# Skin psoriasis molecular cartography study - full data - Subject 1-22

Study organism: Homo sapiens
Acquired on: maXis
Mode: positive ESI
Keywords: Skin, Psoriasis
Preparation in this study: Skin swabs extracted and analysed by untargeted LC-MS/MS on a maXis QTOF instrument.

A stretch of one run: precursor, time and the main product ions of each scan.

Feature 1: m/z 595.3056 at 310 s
(595.310 | 1000) / (593.323 | 220) / (592.315 | 269)
(578.330 | 159) / (578.257 | 140) / (558.269 | 172)
(553.610 | 161) / (543.247 | 153) / (541.326 | 129)
(535.795 | 134) / (521.325 | 137) / (483.261 | 180)
(461.256 | 223) / (461.153 | 204) / (427.268 | 164)
(314.729 | 132) / (311.988 | 140) / (295.154 | 183)
(271.107 | 132) / (229.148 | 153) / (209.081 | 132)
(206.121 | 188) / (191.068 | 145) / (177.131 | 151)
(175.113 | 142) / (168.077 | 161) / (142.907 | 132)
(95.047 | 185)

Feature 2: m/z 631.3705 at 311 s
(595.335 | 419) / (542.692 | 478) / (531.781 | 419)
(516.548 | 387) / (479.258 | 406) / (458.242 | 426)
(457.247 | 426) / (445.248 | 865) / (442.256 | 394)
(427.230 | 581) / (425.221 | 432) / (393.218 | 368)
(381.232 | 419) / (321.167 | 374) / (269.040 | 381)
(259.100 | 361) / (237.071 | 368) / (228.122 | 426)
(227.127 | 1000) / (225.016 | 400) / (217.144 | 368)
(211.013 | 413) / (187.148 | 361) / (177.129 | 413)
(173.098 | 445) / (171.101 | 980) / (127.076 | 426)
(93.073 | 452)

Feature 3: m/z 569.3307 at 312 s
(569.329 | 1000) / (567.350 | 329) / (567.308 | 121)
(566.305 | 101) / (565.285 | 126) / (514.300 | 96)
(478.918 | 98) / (409.220 | 231) / (381.217 | 166)
(377.207 | 128) / (355.228 | 101) / (353.283 | 94)
(335.153 | 98) / (331.187 | 126) / (293.172 | 101)
(263.186 | 110) / (217.147 | 93) / (211.100 | 121)
(210.145 | 133) / (209.149 | 121) / (209.103 | 128)
(196.097 | 93) / (178.991 | 107) / (155.074 | 112)
(147.115 | 139) / (143.111 | 101) / (135.117 | 110)
(99.046 | 107)

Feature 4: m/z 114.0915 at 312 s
(114.092 | 1000) / (97.083 | 278)

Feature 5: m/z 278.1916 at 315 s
(278.196 | 1000) / (259.010 | 174) / (258.773 | 258)
(256.145 | 576) / (251.099 | 485) / (249.149 | 136)
(235.135 | 227) / (233.136 | 530) / (224.122 | 386)
(218.054 | 341) / (216.088 | 174) / (205.049 | 515)
(194.092 | 470) / (191.082 | 417) / (179.100 | 129)
(163.145 | 303) / (146.071 | 288) / (131.087 | 492)
(127.105 | 439) / (111.080 | 439) / (106.075 | 470)
(95.084 | 311)

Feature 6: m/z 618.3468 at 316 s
(611.084 | 222) / (601.329 | 246) / (584.320 | 226)
(583.305 | 641) / (566.137 | 234) / (544.430 | 230)
(513.156 | 234) / (499.219 | 230) / (474.080 | 230)
(469.253 | 246) / (435.256 | 266) / (432.250 | 262)
(413.219 | 1000) / (399.162 | 246) / (397.220 | 439)
(391.164 | 226) / (358.204 | 246) / (347.185 | 234)
(250.107 | 254) / (227.127 | 709) / (183.102 | 278)
(171.104 | 722) / (147.127 | 314) / (137.060 | 254)
(133.098 | 230) / (123.083 | 314) / (107.085 | 218)
(99.046 | 230)

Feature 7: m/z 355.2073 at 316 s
(355.211 | 1000) / (353.272 | 258) / (347.170 | 264)
(336.191 | 242) / (319.278 | 225) / (319.224 | 242)
(313.282 | 220) / (306.667 | 412) / (303.867 | 324)
(303.192 | 231) / (272.064 | 264) / (271.202 | 275)
(263.125 | 346) / (249.237 | 357) / (247.136 | 269)
(221.159 | 280) / (220.146 | 214) / (211.132 | 341)
(209.114 | 269) / (199.042 | 236) / (196.130 | 242)
(187.105 | 401) / (177.113 | 341) / (173.096 | 352)
(167.071 | 269) / (147.111 | 379) / (132.075 | 269)
(121.102 | 346)

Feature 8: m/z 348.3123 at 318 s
(348.313 | 671) / (346.178 | 816) / (339.662 | 671)
(338.103 | 513) / (333.303 | 540) / (332.056 | 697)
(330.304 | 408) / (329.232 | 605) / (315.211 | 684)
(313.137 | 382) / (312.185 | 355) / (310.347 | 342)
(305.161 | 276) / (296.182 | 474) / (295.139 | 842)
(293.236 | 553) / (289.223 | 447) / (277.217 | 540)
(263.080 | 487) / (259.026 | 566) / (241.184 | 645)
(221.191 | 869) / (210.096 | 605) / (195.110 | 355)
(187.056 | 947) / (183.167 | 211) / (167.107 | 842)
(127.116 | 1000)

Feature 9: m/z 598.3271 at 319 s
(598.326 | 1000) / (595.342 | 211) / (592.475 | 143)
(588.350 | 160) / (437.209 | 342) / (413.208 | 140)
(410.225 | 177) / (409.221 | 705) / (387.240 | 167)
(380.225 | 140) / (362.148 | 130) / (355.168 | 165)
(347.229 | 167) / (331.226 | 138) / (259.042 | 128)
(257.142 | 140) / (249.115 | 155) / (241.055 | 226)
(228.263 | 150) / (227.129 | 238) / (219.135 | 165)
(211.092 | 130) / (183.102 | 152) / (177.097 | 140)
(168.108 | 157) / (167.148 | 128) / (165.085 | 123)
(151.111 | 172)

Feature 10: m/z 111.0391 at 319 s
(100.034 | 500) / (99.012 | 1000) / (96.009 | 438)
(89.943 | 362) / (87.005 | 592) / (82.022 | 438)
(78.930 | 185)

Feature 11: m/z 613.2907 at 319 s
(611.364 | 1000) / (611.326 | 676) / (594.276 | 539)
(577.359 | 569) / (472.211 | 520) / (443.209 | 676)
(428.723 | 755) / (425.181 | 569) / (398.229 | 598)
(393.262 | 510) / (392.053 | 559) / (381.212 | 813)
(306.155 | 725) / (297.151 | 529) / (293.175 | 520)
(275.033 | 755) / (245.143 | 667) / (233.965 | 735)
(229.156 | 510) / (217.118 | 676) / (216.954 | 598)
(201.777 | 559) / (199.140 | 706) / (171.105 | 686)
(166.127 | 598) / (149.097 | 608) / (127.085 | 598)
(107.083 | 588)

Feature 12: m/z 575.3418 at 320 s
(573.301 | 414) / (561.316 | 432) / (557.329 | 1000)
(555.345 | 300) / (540.314 | 304) / (539.330 | 482)
(538.352 | 418) / (522.293 | 314) / (520.344 | 418)
(506.964 | 291) / (462.268 | 350) / (415.232 | 486)
(397.214 | 309) / (387.240 | 641) / (376.204 | 332)
(370.240 | 432) / (368.681 | 327) / (359.204 | 341)
(349.155 | 291) / (284.104 | 291) / (245.135 | 418)
(227.130 | 673) / (211.137 | 350) / (189.136 | 314)
(189.113 | 550) / (171.105 | 354) / (147.120 | 282)
(125.100 | 341)

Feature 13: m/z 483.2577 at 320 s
(483.258 | 1000) / (481.231 | 420) / (480.276 | 219)
(463.299 | 210) / (449.294 | 214) / (445.271 | 263)
(439.230 | 232) / (431.275 | 254) / (413.273 | 219)
(401.206 | 223) / (349.668 | 330) / (349.207 | 241)
(295.194 | 322) / (293.179 | 241) / (287.235 | 237)
(274.173 | 210) / (251.074 | 228) / (211.097 | 223)
(204.947 | 268) / (171.098 | 277) / (153.097 | 250)
(151.111 | 205) / (139.085 | 322) / (125.098 | 205)
(125.058 | 272) / (123.115 | 205) / (95.090 | 263)
(80.953 | 339)

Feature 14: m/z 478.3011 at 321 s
(476.271 | 301) / (470.852 | 199) / (443.251 | 268)
(441.249 | 235) / (439.963 | 196) / (427.186 | 246)
(397.221 | 210) / (361.872 | 228) / (361.286 | 246)
(349.240 | 203) / (338.314 | 362) / (321.224 | 217)
(297.219 | 203) / (274.183 | 286) / (273.168 | 290)
(261.149 | 199) / (261.094 | 199) / (245.134 | 1000)
(227.125 | 540) / (203.107 | 203) / (189.112 | 315)
(171.137 | 196) / (155.113 | 199) / (125.098 | 225)
(125.025 | 243) / (121.102 | 196) / (107.087 | 217)
(99.042 | 203)

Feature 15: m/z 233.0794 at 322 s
(233.078 | 1000) / (221.117 | 290) / (217.108 | 274)
(216.085 | 232) / (201.916 | 111) / (173.153 | 268)
(123.845 | 32) / (111.078 | 311)

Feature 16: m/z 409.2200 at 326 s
(409.219 | 1000) / (407.245 | 609) / (407.215 | 180)
(406.015 | 199) / (395.177 | 236) / (361.135 | 329)
(355.063 | 422) / (350.158 | 298) / (312.076 | 286)
(308.075 | 211) / (303.164 | 478) / (300.146 | 280)
(271.147 | 174) / (267.701 | 292) / (267.174 | 205)
(263.247 | 286) / (245.046 | 304) / (235.171 | 428)
(229.080 | 199) / (227.114 | 391) / (225.054 | 180)
(217.150 | 106) / (214.044 | 242) / (194.832 | 205)
(159.080 | 255) / (127.143 | 329) / (122.062 | 180)
(95.084 | 298)

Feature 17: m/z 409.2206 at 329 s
(409.222 | 1000) / (401.223 | 224) / (374.079 | 263)
(357.262 | 234) / (331.201 | 224) / (327.263 | 268)
(323.229 | 293) / (302.179 | 259) / (267.136 | 424)
(266.246 | 278) / (259.074 | 293) / (257.050 | 185)
(250.111 | 332) / (243.031 | 224) / (229.078 | 298)
(208.084 | 254) / (201.151 | 239) / (199.121 | 400)
(191.146 | 302) / (179.010 | 190) / (177.052 | 322)
(167.068 | 263) / (163.074 | 229) / (149.099 | 224)
(139.078 | 234) / (125.098 | 263) / (101.061 | 229)
(99.080 | 337)

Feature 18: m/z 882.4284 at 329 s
(882.436 | 1000) / (867.409 | 228) / (866.436 | 249)
(866.396 | 238) / (865.419 | 762) / (820.453 | 182)
(743.304 | 189) / (578.072 | 182) / (530.201 | 185)
(522.266 | 281) / (507.229 | 231) / (488.037 | 203)
(433.207 | 363) / (419.191 | 238) / (409.218 | 206)
(389.197 | 192) / (287.124 | 182) / (262.110 | 196)
(237.114 | 228) / (232.151 | 196) / (217.106 | 260)
(191.110 | 235) / (184.075 | 320) / (173.079 | 399)
(168.041 | 217) / (155.076 | 185) / (137.053 | 189)
(123.048 | 231)

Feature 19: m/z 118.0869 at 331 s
(118.380 | 52) / (118.087 | 1000)

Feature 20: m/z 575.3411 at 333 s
(558.337 | 337) / (557.339 | 537) / (541.329 | 231)
(539.325 | 431) / (537.379 | 243) / (537.337 | 388)
(506.714 | 259) / (475.210 | 259) / (382.045 | 243)
(371.237 | 247) / (315.167 | 227) / (307.182 | 235)
(293.117 | 255) / (278.167 | 278) / (277.210 | 263)
(245.129 | 251) / (231.140 | 247) / (229.089 | 243)
(227.127 | 1000) / (189.114 | 282) / (187.131 | 267)
(181.130 | 302) / (177.166 | 282) / (177.063 | 239)
(125.097 | 271) / (113.098 | 235) / (100.086 | 231)
(97.111 | 278)

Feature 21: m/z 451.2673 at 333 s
(451.263 | 1000) / (449.320 | 221) / (431.143 | 216)
(425.183 | 231) / (395.185 | 246) / (393.093 | 372)
(387.219 | 281) / (378.695 | 307) / (373.160 | 312)
(341.126 | 226) / (337.103 | 221) / (317.214 | 211)
(317.051 | 276) / (301.188 | 241) / (282.144 | 236)
(277.180 | 211) / (263.159 | 864) / (253.151 | 231)
(241.135 | 312) / (240.117 | 312) / (237.111 | 241)
(233.158 | 211) / (231.167 | 226) / (220.175 | 241)
(211.088 | 211) / (201.092 | 251) / (165.091 | 322)
(140.067 | 226)

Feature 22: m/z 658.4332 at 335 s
(505.350 | 101) / (501.233 | 98) / (394.323 | 100)
(345.319 | 148) / (344.315 | 1000) / (344.221 | 98)
(339.153 | 108) / (338.103 | 96) / (334.127 | 111)
(326.308 | 196) / (309.295 | 246) / (308.292 | 509)
(307.234 | 148) / (306.273 | 146) / (303.095 | 95)
(291.268 | 96) / (290.286 | 117) / (288.264 | 108)
(281.113 | 111) / (278.283 | 104) / (263.076 | 91)
(253.081 | 96) / (209.143 | 96) / (179.150 | 128)
(151.118 | 96) / (149.099 | 116) / (149.063 | 120)
(95.082 | 104)

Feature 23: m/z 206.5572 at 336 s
(204.239 | 67) / (204.051 | 337) / (197.011 | 131)
(196.089 | 40) / (195.048 | 188) / (182.984 | 125)
(179.004 | 313) / (164.983 | 122) / (160.991 | 304)
(160.812 | 106) / (107.054 | 30) / (106.036 | 216)
(105.032 | 1000)

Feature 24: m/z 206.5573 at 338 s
(204.057 | 344) / (204.003 | 307) / (198.013 | 275)
(197.023 | 228) / (197.013 | 180) / (197.007 | 307)
(195.052 | 386) / (179.001 | 545) / (174.089 | 376)
(160.991 | 529) / (105.036 | 1000)

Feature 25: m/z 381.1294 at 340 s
(379.255 | 1000) / (379.153 | 518) / (373.218 | 530)
(370.672 | 765) / (364.138 | 282) / (363.258 | 388)
(363.110 | 376) / (349.200 | 636) / (338.671 | 612)
(323.190 | 541) / (309.238 | 612) / (303.202 | 494)
(299.142 | 376) / (292.125 | 730) / (291.194 | 447)
(289.135 | 400) / (283.080 | 565) / (279.234 | 636)
(279.064 | 647) / (269.089 | 318) / (249.994 | 541)
(207.098 | 530) / (199.067 | 624) / (193.163 | 494)
(191.115 | 636) / (183.099 | 329) / (125.098 | 647)
(114.105 | 765)

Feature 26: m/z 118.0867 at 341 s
(118.493 | 80) / (118.136 | 80) / (118.087 | 1000)

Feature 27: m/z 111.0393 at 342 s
(99.125 | 181) / (99.016 | 986) / (96.010 | 889)
(88.021 | 1000)

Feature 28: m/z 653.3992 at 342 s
(651.341 | 1000) / (626.353 | 387) / (615.377 | 351)
(485.265 | 399) / (462.226 | 381) / (451.277 | 345)
(447.186 | 345) / (437.213 | 357) / (431.189 | 322)
(407.254 | 310) / (405.306 | 440) / (379.020 | 363)
(377.200 | 310) / (340.256 | 303) / (321.156 | 310)
(313.106 | 428) / (293.199 | 303) / (267.168 | 298)
(263.167 | 345) / (261.184 | 303) / (261.162 | 363)
(254.925 | 310) / (227.131 | 298) / (211.096 | 428)
(208.150 | 369) / (185.098 | 303) / (177.131 | 310)
(114.090 | 315)

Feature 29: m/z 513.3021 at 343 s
(513.298 | 1000) / (511.374 | 301) / (511.239 | 325)
(507.766 | 350) / (498.314 | 301) / (493.223 | 288)
(487.777 | 282) / (470.265 | 264) / (468.272 | 276)
(467.269 | 350) / (459.239 | 264) / (456.351 | 319)
(425.339 | 264) / (413.277 | 301) / (399.198 | 270)
(327.144 | 294) / (315.241 | 258) / (311.223 | 270)
(289.152 | 270) / (261.184 | 294) / (252.174 | 282)
(229.195 | 264) / (229.150 | 313) / (227.195 | 282)
(195.115 | 313) / (172.106 | 337) / (140.140 | 386)
(121.097 | 393)

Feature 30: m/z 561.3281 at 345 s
(559.339 | 767) / (559.294 | 711) / (543.447 | 655)
(542.342 | 1000) / (541.332 | 655) / (511.351 | 666)
(507.363 | 611) / (501.260 | 678) / (491.318 | 789)
(472.263 | 600) / (465.063 | 600) / (425.281 | 589)
(399.262 | 644) / (345.247 | 666) / (275.158 | 611)
(273.182 | 778) / (263.064 | 689) / (260.096 | 578)
(245.053 | 889) / (235.125 | 666) / (228.132 | 911)
(198.109 | 678) / (191.115 | 689) / (151.077 | 622)
(122.104 | 789) / (110.116 | 611) / (109.102 | 566)
(99.049 | 722)

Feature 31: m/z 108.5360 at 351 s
(98.510 | 1000)

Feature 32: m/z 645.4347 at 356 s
(611.421 | 477) / (611.384 | 486) / (610.418 | 1000)
(601.325 | 670) / (591.315 | 486) / (529.080 | 569)
(499.206 | 550) / (473.293 | 542) / (458.306 | 486)
(449.301 | 542) / (443.268 | 504) / (415.218 | 550)
(395.244 | 523) / (391.719 | 542) / (359.219 | 486)
(335.240 | 542) / (300.198 | 661) / (287.212 | 542)
(283.110 | 477) / (241.815 | 523) / (220.108 | 642)
(198.121 | 495) / (193.094 | 477) / (191.960 | 504)
(172.111 | 725) / (169.107 | 514) / (161.064 | 495)
(150.101 | 532)

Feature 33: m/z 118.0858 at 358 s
(118.085 | 1000) / (118.032 | 343)

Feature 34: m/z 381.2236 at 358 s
(381.224 | 1000) / (379.213 | 265) / (366.292 | 374)
(363.212 | 286) / (347.215 | 224) / (337.099 | 388)
(326.235 | 551) / (321.149 | 354) / (317.093 | 306)
(314.331 | 442) / (307.158 | 381) / (294.928 | 286)
(284.047 | 395) / (266.291 | 238) / (265.054 | 367)
(263.235 | 245) / (261.097 | 476) / (249.184 | 320)
(243.093 | 238) / (234.042 | 136) / (212.132 | 401)
(203.141 | 299) / (196.069 | 231) / (195.016 | 272)
(184.021 | 428) / (153.092 | 422) / (145.104 | 292)
(95.088 | 401)

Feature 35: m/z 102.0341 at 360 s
(100.034 | 457) / (88.024 | 1000) / (84.957 | 394)
(79.018 | 472)

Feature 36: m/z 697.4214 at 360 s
(697.418 | 1000) / (695.401 | 729) / (695.337 | 661)
(694.457 | 839) / (676.401 | 475) / (605.172 | 585)
(470.727 | 466) / (456.308 | 500) / (449.269 | 652)
(431.251 | 466) / (410.288 | 542) / (403.188 | 466)
(345.158 | 585) / (321.209 | 542) / (311.262 | 475)
(310.302 | 483) / (235.058 | 500) / (231.125 | 475)
(217.159 | 534) / (213.124 | 491) / (211.149 | 695)
(203.144 | 534) / (195.057 | 466) / (173.133 | 475)
(149.124 | 466) / (143.104 | 483) / (140.091 | 466)
(97.062 | 517)

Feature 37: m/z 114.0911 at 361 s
(114.090 | 1000)

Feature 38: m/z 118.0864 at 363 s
(118.242 | 47) / (118.110 | 117) / (118.087 | 1000)

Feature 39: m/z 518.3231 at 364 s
(518.330 | 980) / (515.359 | 273) / (501.402 | 288)
(496.292 | 244) / (459.250 | 1000) / (406.363 | 273)
(373.237 | 283) / (365.660 | 302) / (359.237 | 278)
(336.071 | 268) / (314.275 | 380) / (309.157 | 268)
(278.695 | 263) / (274.183 | 278) / (249.112 | 229)
(239.128 | 307) / (229.144 | 263) / (217.059 | 288)
(208.154 | 395) / (200.101 | 239) / (191.079 | 244)
(177.131 | 263) / (169.120 | 249) / (146.990 | 283)
(145.099 | 268) / (135.054 | 375) / (111.046 | 254)
(104.104 | 385)

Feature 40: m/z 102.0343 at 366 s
(99.611 | 84) / (99.532 | 1000) / (97.027 | 338)
(90.527 | 468) / (88.023 | 305) / (84.212 | 344)

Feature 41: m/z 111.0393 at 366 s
(100.031 | 519) / (99.950 | 230) / (99.011 | 511)
(97.030 | 1000) / (88.025 | 504) / (87.005 | 645)
(82.028 | 489) / (79.018 | 422)

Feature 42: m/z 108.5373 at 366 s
(98.511 | 1000) / (98.012 | 299) / (96.009 | 423)
(90.947 | 249)

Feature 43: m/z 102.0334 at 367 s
(100.524 | 455) / (90.530 | 371) / (90.179 | 76)
(88.023 | 1000) / (79.013 | 492)

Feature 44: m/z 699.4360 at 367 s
(699.439 | 1000) / (697.457 | 477) / (697.417 | 939)
(692.869 | 416) / (680.466 | 523) / (680.341 | 396)
(649.388 | 403) / (637.385 | 389) / (563.373 | 389)
(513.296 | 665) / (511.293 | 396) / (468.991 | 409)
(439.201 | 376) / (415.240 | 396) / (321.181 | 497)
(302.227 | 436) / (293.152 | 423) / (268.085 | 436)
(262.171 | 409) / (260.924 | 376) / (227.124 | 745)
(221.120 | 383) / (191.113 | 409) / (169.128 | 369)
(167.109 | 510) / (154.097 | 389) / (133.066 | 416)
(95.090 | 550)

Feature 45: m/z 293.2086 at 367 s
(293.213 | 522) / (293.209 | 1000) / (289.021 | 221)
(276.238 | 201) / (274.180 | 191) / (274.118 | 201)
(256.244 | 241) / (247.095 | 337) / (245.900 | 166)
(236.181 | 266) / (226.949 | 206) / (221.123 | 176)
(169.123 | 221) / (151.094 | 55) / (97.072 | 266)
(89.063 | 332) / (75.972 | 136)

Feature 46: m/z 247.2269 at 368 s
(238.138 | 1000) / (204.933 | 609) / (193.119 | 507)
(173.151 | 812) / (132.960 | 594) / (124.082 | 783)
(120.069 | 841)

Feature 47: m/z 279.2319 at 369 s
(279.236 | 828) / (273.999 | 367) / (263.244 | 453)
(263.167 | 461) / (261.206 | 289) / (253.157 | 570)
(239.154 | 453) / (221.158 | 289) / (219.179 | 438)
(218.106 | 234) / (209.160 | 500) / (207.090 | 391)
(195.941 | 508) / (192.092 | 133) / (191.082 | 344)
(183.142 | 234) / (180.150 | 391) / (173.132 | 477)
(147.132 | 438) / (135.121 | 430) / (131.087 | 242)
(121.069 | 398) / (117.075 | 1000) / (105.072 | 461)

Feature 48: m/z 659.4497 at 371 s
(659.442 | 677) / (641.441 | 553) / (639.406 | 578)
(625.443 | 373) / (624.205 | 385) / (623.425 | 1000)
(605.419 | 801) / (543.289 | 422) / (475.266 | 410)
(469.265 | 373) / (410.292 | 422) / (401.290 | 410)
(362.296 | 447) / (301.142 | 366) / (297.274 | 422)
(276.826 | 422) / (267.166 | 441) / (263.241 | 404)
(249.107 | 391) / (239.179 | 441) / (229.127 | 373)
(224.068 | 441) / (217.197 | 366) / (215.139 | 422)
(198.103 | 366) / (171.127 | 373) / (171.101 | 385)
(167.163 | 422)

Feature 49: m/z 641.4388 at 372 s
(641.438 | 1000) / (639.368 | 845) / (624.429 | 917)
(622.340 | 680) / (621.413 | 804) / (606.432 | 773)
(605.418 | 783) / (600.374 | 660) / (493.283 | 639)
(312.216 | 711) / (311.167 | 701) / (284.221 | 732)
(277.194 | 649) / (271.167 | 660) / (259.125 | 629)
(251.162 | 660) / (245.165 | 629) / (237.160 | 804)
(205.123 | 753) / (199.126 | 794) / (185.100 | 680)
(161.062 | 680) / (156.145 | 629) / (137.134 | 701)
(131.051 | 629) / (125.096 | 670) / (109.065 | 753)
(107.087 | 649)

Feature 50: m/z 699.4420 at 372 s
(699.442 | 1000) / (697.420 | 116) / (687.349 | 73)
(682.386 | 78) / (681.428 | 84) / (680.424 | 87)
(678.916 | 87) / (660.417 | 124) / (646.852 | 72)
(612.805 | 88) / (595.018 | 72) / (538.167 | 91)
(493.323 | 95) / (463.736 | 99) / (452.351 | 76)
(449.240 | 95) / (443.247 | 70) / (352.140 | 87)
(317.249 | 74) / (297.943 | 109) / (286.118 | 80)
(270.257 | 72) / (239.117 | 72) / (217.130 | 77)
(203.135 | 88) / (203.093 | 91) / (163.132 | 106)
(147.115 | 85)

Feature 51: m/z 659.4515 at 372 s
(657.430 | 463) / (656.430 | 315) / (645.463 | 301)
(635.361 | 296) / (625.364 | 296) / (623.430 | 1000)
(595.348 | 335) / (591.387 | 365) / (472.722 | 374)
(378.057 | 369) / (371.166 | 315) / (353.253 | 350)
(309.161 | 424) / (301.156 | 330) / (281.188 | 305)
(243.171 | 320) / (241.162 | 296) / (235.199 | 315)
(229.185 | 291) / (215.138 | 414) / (199.143 | 493)
(185.101 | 379) / (177.126 | 286) / (155.088 | 379)
(138.133 | 286) / (137.135 | 537) / (133.089 | 345)
(83.052 | 374)
